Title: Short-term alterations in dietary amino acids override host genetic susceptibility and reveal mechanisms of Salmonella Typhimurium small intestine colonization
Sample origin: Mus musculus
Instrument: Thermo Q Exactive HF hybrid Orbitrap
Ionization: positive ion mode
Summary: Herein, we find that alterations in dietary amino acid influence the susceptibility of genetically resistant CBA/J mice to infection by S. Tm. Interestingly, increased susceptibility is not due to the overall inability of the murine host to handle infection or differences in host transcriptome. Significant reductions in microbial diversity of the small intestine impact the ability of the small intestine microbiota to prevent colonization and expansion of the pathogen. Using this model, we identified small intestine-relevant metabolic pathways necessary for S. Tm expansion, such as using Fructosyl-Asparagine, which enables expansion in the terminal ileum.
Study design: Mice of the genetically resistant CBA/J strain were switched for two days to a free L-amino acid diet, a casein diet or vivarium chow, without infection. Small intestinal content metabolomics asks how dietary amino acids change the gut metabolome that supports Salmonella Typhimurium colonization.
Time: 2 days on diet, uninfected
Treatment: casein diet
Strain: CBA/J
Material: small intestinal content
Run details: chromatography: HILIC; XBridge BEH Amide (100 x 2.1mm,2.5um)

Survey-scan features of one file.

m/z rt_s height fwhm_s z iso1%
218.1137 463 6.6e5 4 - -
487.2333 464 1.6e6 6 1 24
262.1398 464 1.1e6 5 - -
584.3239 464 6.5e5 6 2 65
284.1217 464 5.3e5 5 1 12
477.2192 464 1.6e6 5 1 19
391.2374 464 8.8e5 4 1 21
431.2136 465 1.3e6 5 1 20
577.2828 465 5.9e5 5 1 25
389.2029 465 4.5e5 5 1 23
459.2560 465 1.3e6 5 1 19
173.0922 465 1.3e6 10 1 8
481.2382 465 4.3e5 4 - -
286.1509 465 6.6e5 5 1 13
363.1872 466 1.5e6 5 1 15
232.1292 466 7.8e5 4 1 13
90.0553 466 5.7e5 5 - -
440.7296 466 5.3e5 5 2 47
366.2134 467 1.3e6 5 1 20
226.1187 467 6.0e5 19 - -
188.0352 467 4.8e5 4 - -
362.1555 467 5.1e5 7 1 16
405.1977 468 1.4e6 5 - -
361.1979 468 1.2e6 5 1 18
149.0267 468 4.2e5 5 - -
367.1610 469 1.6e6 5 1 20
614.3868 469 1.6e6 5 1 28
206.1024 469 1.5e6 14 - -
302.1344 469 8.3e5 6 1 15
341.1818 469 1.8e6 15 1 15
490.2894 469 8.6e5 5 1 15
416.1926 469 6.9e5 18 - -
537.2277 469 4.7e5 5 1 20
102.0550 470 2.4e6 1 - -
602.2776 470 1.1e6 5 - -
101.0710 470 1.0e6 2 - -
547.2720 470 6.5e5 6 - -
519.2407 470 6.2e5 5 - -
326.1820 470 2.8e6 7 - -
515.2458 470 2.2e6 5 1 22
